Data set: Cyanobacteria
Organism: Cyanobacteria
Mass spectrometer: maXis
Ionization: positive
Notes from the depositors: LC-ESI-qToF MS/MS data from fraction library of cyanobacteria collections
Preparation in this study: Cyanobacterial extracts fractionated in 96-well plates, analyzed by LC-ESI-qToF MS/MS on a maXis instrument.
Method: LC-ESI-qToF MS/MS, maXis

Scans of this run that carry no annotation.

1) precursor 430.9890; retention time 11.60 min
m/z 129.991|0.06, 158.964|0.21, 226.951|1.00, 227.049|0.06, 227.955|0.21, 289.204|0.06, 294.931|0.06, 295.937|0.06, 362.915|0.07, 429.319|0.18

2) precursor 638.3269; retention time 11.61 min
m/z 122.095|0.28, 158.962|0.49, 226.953|0.62, 294.939|0.26, 362.923|1.00, 363.939|0.24, 430.910|0.29, 432.906|0.21, 569.320|0.39, 635.118|0.24

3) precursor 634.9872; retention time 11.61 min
m/z 158.964|0.30, 226.952|1.00, 362.927|0.60, 363.924|0.10, 430.912|0.49, 569.321|0.11, 632.117|0.26, 633.112|0.43, 633.416|0.12, 633.457|0.22

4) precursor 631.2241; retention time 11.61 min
m/z 158.963|0.51, 226.954|1.00, 294.936|0.20, 362.927|0.52, 430.915|0.71, 498.894|0.31, 566.884|0.14, 617.426|0.17, 629.365|0.16, 629.478|0.18

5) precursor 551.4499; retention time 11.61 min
m/z 122.097|0.36, 171.067|0.25, 283.135|0.24, 287.148|0.22, 312.323|0.23, 434.514|0.24, 469.193|0.25, 481.262|1.00, 483.264|0.27, 549.363|0.33

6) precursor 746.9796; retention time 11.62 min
m/z 216.922|0.28, 226.950|1.00, 285.702|0.27, 362.933|0.42, 422.265|0.27, 532.005|0.33, 709.385|0.41, 743.018|0.33, 744.838|0.64, 745.183|0.55

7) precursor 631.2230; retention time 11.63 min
m/z 158.966|0.60, 173.085|0.21, 226.951|0.95, 295.954|0.20, 362.927|0.86, 430.910|1.00, 498.892|0.24, 498.924|0.31, 566.885|0.24, 629.362|0.32

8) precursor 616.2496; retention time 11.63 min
m/z 147.060|0.24, 226.951|0.31, 356.069|0.43, 357.069|0.44, 358.066|0.37, 359.065|0.36, 613.183|1.00, 613.336|0.65, 614.182|0.65, 614.349|0.24

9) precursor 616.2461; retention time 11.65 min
m/z 282.047|0.26, 355.069|0.27, 356.069|0.38, 357.066|0.69, 358.069|0.67, 359.070|0.24, 613.182|1.00, 613.337|0.31, 614.179|0.82, 614.343|0.23

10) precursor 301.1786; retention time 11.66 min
m/z 137.986|0.90, 177.105|0.98, 184.892|0.84, 186.901|0.76, 188.988|0.74, 229.035|0.94, 256.923|1.00, 283.175|0.74, 299.150|0.86, 299.188|0.66

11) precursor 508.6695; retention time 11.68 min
m/z 151.111|0.44, 165.097|0.52, 283.266|0.47, 421.221|0.44, 437.224|0.44, 441.294|0.92, 442.301|0.50, 469.324|1.00, 506.343|0.53, 507.132|0.47

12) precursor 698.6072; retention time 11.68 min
m/z 226.951|1.00, 311.293|0.13, 362.921|0.31, 430.916|0.53, 469.941|0.10, 491.070|0.10, 498.899|0.27, 566.893|0.22, 695.619|0.12, 696.630|0.10

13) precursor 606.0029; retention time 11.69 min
m/z 149.044|0.09, 221.085|0.19, 239.094|0.16, 266.998|0.19, 281.051|0.21, 285.009|0.24, 299.062|0.17, 355.070|1.00, 400.982|0.12, 577.123|0.12

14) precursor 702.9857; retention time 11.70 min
m/z 158.964|0.41, 226.951|0.97, 294.942|0.16, 362.921|0.38, 430.914|1.00, 431.917|0.25, 498.896|0.36, 566.891|0.37, 639.398|0.16, 701.395|0.17

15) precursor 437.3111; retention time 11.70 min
m/z 165.046|1.00, 230.121|0.83, 242.274|0.81, 253.879|0.71, 300.959|0.75, 371.156|0.75, 434.248|0.71, 435.185|0.68, 435.350|0.81, 437.312|0.80

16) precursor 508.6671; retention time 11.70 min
m/z 226.947|0.29, 244.923|0.28, 254.282|0.34, 270.314|0.34, 382.183|0.27, 438.233|0.38, 441.296|1.00, 463.783|0.36, 469.466|0.34, 492.534|0.33

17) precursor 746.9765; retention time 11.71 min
m/z 226.949|0.22, 290.736|0.13, 430.919|0.15, 709.377|1.00, 710.379|0.15, 711.387|0.12, 743.442|0.15, 744.743|0.13, 744.845|0.27, 745.169|0.49

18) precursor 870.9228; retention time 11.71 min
m/z 158.964|0.27, 226.950|1.00, 362.930|0.24, 430.905|0.25, 455.307|0.16, 498.901|0.30, 566.892|0.25, 634.883|0.14, 692.746|0.12, 770.845|0.12

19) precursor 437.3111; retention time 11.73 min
m/z 122.066|0.60, 141.127|0.63, 170.095|0.69, 177.066|0.71, 184.888|0.66, 185.112|0.69, 301.073|0.74, 435.221|1.00, 435.295|0.63, 435.431|0.74

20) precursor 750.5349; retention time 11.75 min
m/z 226.951|0.13, 362.924|0.08, 430.909|0.08, 693.350|0.07, 709.380|1.00, 710.383|0.35, 711.377|0.44, 712.381|0.19, 746.846|0.28, 747.852|0.12

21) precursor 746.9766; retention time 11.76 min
m/z 270.973|0.07, 472.901|0.08, 519.027|0.06, 523.147|0.06, 693.361|0.08, 709.380|1.00, 710.384|0.46, 711.379|0.15, 744.842|0.18, 745.185|0.08

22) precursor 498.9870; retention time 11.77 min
m/z 156.989|0.12, 158.962|0.45, 226.951|1.00, 294.936|0.17, 362.926|0.22, 430.914|0.11, 455.313|0.20, 495.575|0.11, 496.293|0.14, 496.552|0.11

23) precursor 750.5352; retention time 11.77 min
m/z 226.951|0.11, 693.342|0.06, 695.351|0.07, 709.379|1.00, 710.381|0.38, 711.376|0.53, 712.383|0.18, 713.389|0.08, 746.841|0.11, 747.848|0.06

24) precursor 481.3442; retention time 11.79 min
m/z 200.098|0.16, 210.121|0.22, 217.095|0.16, 226.947|0.17, 235.028|0.21, 278.101|0.15, 286.089|0.16, 439.290|0.20, 441.297|1.00, 442.298|0.35

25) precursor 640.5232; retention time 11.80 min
m/z 226.951|0.64, 553.298|0.51, 569.321|1.00, 570.321|0.53, 607.376|0.50, 637.211|0.60, 637.407|0.56, 638.215|0.73, 638.411|0.44, 638.610|0.57

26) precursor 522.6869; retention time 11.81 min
m/z 111.041|0.46, 130.169|0.54, 254.301|0.49, 270.320|0.93, 455.276|0.57, 455.310|1.00, 455.881|0.50, 492.301|0.46, 519.341|0.70, 520.560|0.76

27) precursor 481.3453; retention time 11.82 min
m/z 265.962|0.37, 270.125|0.44, 276.164|0.40, 313.340|0.37, 417.186|0.41, 441.296|1.00, 442.293|0.74, 478.291|0.39, 479.213|0.55, 479.259|0.46

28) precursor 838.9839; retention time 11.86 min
m/z 158.965|0.17, 226.951|1.00, 227.954|0.10, 362.928|0.19, 430.913|0.24, 498.902|0.10, 566.889|0.25, 634.875|0.28, 673.893|0.10, 702.867|0.10

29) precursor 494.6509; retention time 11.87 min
m/z 144.074|0.18, 158.963|0.26, 216.916|0.18, 226.950|1.00, 240.278|0.27, 254.289|0.24, 294.937|0.25, 430.912|0.36, 447.145|0.19, 455.310|0.57

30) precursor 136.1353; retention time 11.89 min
m/z 97.120|0.12, 106.066|0.31, 107.073|0.24, 118.068|0.08, 120.082|0.20, 121.088|1.00, 134.069|0.11, 134.152|0.10
